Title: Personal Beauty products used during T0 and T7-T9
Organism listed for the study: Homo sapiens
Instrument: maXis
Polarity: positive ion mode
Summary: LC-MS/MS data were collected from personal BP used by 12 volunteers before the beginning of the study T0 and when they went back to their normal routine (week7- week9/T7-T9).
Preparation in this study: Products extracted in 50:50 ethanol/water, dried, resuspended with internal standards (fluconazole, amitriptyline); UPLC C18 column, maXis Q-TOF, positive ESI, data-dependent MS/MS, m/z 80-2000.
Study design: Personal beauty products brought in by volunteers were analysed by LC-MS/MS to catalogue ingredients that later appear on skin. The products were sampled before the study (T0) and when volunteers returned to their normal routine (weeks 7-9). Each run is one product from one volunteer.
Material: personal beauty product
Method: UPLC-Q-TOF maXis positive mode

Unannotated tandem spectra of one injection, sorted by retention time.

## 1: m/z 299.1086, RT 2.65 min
299.106 Th / 100.0
259.198 Th / 29.6
84.960 Th / 25.3
89.060 Th / 25.3
247.247 Th / 25.3
189.128 Th / 24.9
242.905 Th / 23.9
275.144 Th / 20.7
297.235 Th / 20.2
274.914 Th / 19.3
147.918 Th / 18.8
148.150 Th / 16.9
283.186 Th / 16.4
297.274 Th / 15.0
257.252 Th / 14.1
279.893 Th / 11.3
239.235 Th / 9.9
270.959 Th / 8.0
184.085 Th / 2.8

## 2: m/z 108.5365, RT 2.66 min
87.004 Th / 100.0
90.944 Th / 30.4
98.014 Th / 27.0
102.142 Th / 22.3

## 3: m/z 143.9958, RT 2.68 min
84.958 Th / 100.0
125.985 Th / 71.5
103.050 Th / 35.7
140.040 Th / 35.7
91.026 Th / 31.4
105.997 Th / 29.0
102.031 Th / 28.5
102.966 Th / 27.5
136.036 Th / 27.5
100.031 Th / 26.6
79.113 Th / 24.6
85.962 Th / 24.6
124.972 Th / 24.2
92.089 Th / 15.9
132.956 Th / 15.9
143.996 Th / 13.5

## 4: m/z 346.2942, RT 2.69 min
199.169 Th / 100.0
200.170 Th / 64.3
276.154 Th / 63.0
222.883 Th / 43.0
219.027 Th / 41.2
344.288 Th / 38.8
194.982 Th / 36.4
305.019 Th / 32.1
113.095 Th / 31.5
191.990 Th / 31.5
180.013 Th / 30.3
327.083 Th / 29.7
328.101 Th / 29.1
304.980 Th / 27.3
163.075 Th / 20.0
325.155 Th / 19.4
271.146 Th / 7.3

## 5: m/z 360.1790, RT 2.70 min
163.070 Th / 100.0
157.082 Th / 64.3
337.764 Th / 63.4
257.142 Th / 58.1
319.253 Th / 55.4
318.107 Th / 54.4
323.226 Th / 53.6
353.217 Th / 53.6
249.060 Th / 52.7
277.054 Th / 47.3
336.957 Th / 47.3
314.081 Th / 46.4
239.131 Th / 42.0
331.216 Th / 36.6
210.050 Th / 33.9
299.103 Th / 32.2
288.189 Th / 31.2
139.110 Th / 28.6
301.091 Th / 28.6
318.160 Th / 28.6
163.093 Th / 15.2
184.125 Th / 15.2

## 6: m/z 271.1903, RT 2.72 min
271.191 Th / 100.0
123.083 Th / 18.4
135.080 Th / 16.2
225.070 Th / 16.2
242.134 Th / 15.2
248.091 Th / 14.9
163.146 Th / 13.6
255.174 Th / 13.6
125.094 Th / 13.3
245.060 Th / 10.5
212.156 Th / 10.2
255.123 Th / 9.8
225.222 Th / 8.3
85.098 Th / 6.7
87.045 Th / 6.7
229.220 Th / 4.1

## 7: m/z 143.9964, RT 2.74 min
125.983 Th / 100.0
143.995 Th / 66.7
103.956 Th / 50.9
122.042 Th / 50.9
106.939 Th / 47.2
131.963 Th / 47.2
104.013 Th / 39.8
84.958 Th / 37.0
125.023 Th / 28.7
129.031 Th / 13.0

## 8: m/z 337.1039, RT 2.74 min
337.103 Th / 100.0
295.162 Th / 47.9
319.231 Th / 42.4
321.209 Th / 37.6
255.873 Th / 37.0
274.930 Th / 37.0
107.070 Th / 35.2
229.054 Th / 33.3
315.140 Th / 32.7
131.067 Th / 32.1
316.152 Th / 28.5
329.208 Th / 27.9
314.144 Th / 26.7
314.327 Th / 26.7
319.270 Th / 26.0
155.952 Th / 24.9
291.115 Th / 23.6
262.875 Th / 22.4
310.165 Th / 18.8
331.212 Th / 18.2
188.854 Th / 17.0
291.794 Th / 9.1

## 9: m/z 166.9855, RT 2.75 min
162.012 Th / 100.0
149.042 Th / 52.0
159.106 Th / 50.4
151.009 Th / 49.6
166.985 Th / 45.7
84.955 Th / 42.5
125.987 Th / 37.8
151.095 Th / 37.8
139.034 Th / 25.2

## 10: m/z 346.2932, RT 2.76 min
199.169 Th / 100.0
131.108 Th / 29.6
200.177 Th / 21.2
336.673 Th / 19.7
338.861 Th / 19.0
286.881 Th / 17.9
289.120 Th / 17.2
286.036 Th / 16.4
229.078 Th / 15.0
238.056 Th / 15.0
143.012 Th / 13.9
346.290 Th / 13.9
123.079 Th / 12.4
257.198 Th / 10.9
329.276 Th / 8.8
247.065 Th / 8.0
113.092 Th / 6.6
198.966 Th / 4.7

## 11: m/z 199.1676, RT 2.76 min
199.171 Th / 100.0
157.992 Th / 55.7
189.133 Th / 47.1
188.112 Th / 46.4
83.083 Th / 45.0
124.047 Th / 44.3
181.087 Th / 44.3
158.957 Th / 41.4
174.994 Th / 41.4
126.951 Th / 40.7
178.095 Th / 38.6
181.124 Th / 34.3
113.090 Th / 31.4
176.977 Th / 30.7
125.150 Th / 28.6
84.933 Th / 27.1

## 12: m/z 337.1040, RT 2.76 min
337.104 Th / 100.0
258.836 Th / 59.3
290.942 Th / 48.8
309.010 Th / 47.1
319.281 Th / 46.3
278.090 Th / 44.7
314.134 Th / 41.5
281.135 Th / 39.8
291.044 Th / 39.8
309.073 Th / 39.8
295.159 Th / 38.2
231.026 Th / 35.8
320.280 Th / 35.8
253.038 Th / 35.0
295.302 Th / 30.9
239.140 Th / 27.6
220.028 Th / 26.8
270.092 Th / 26.0
313.172 Th / 12.2
300.125 Th / 9.8
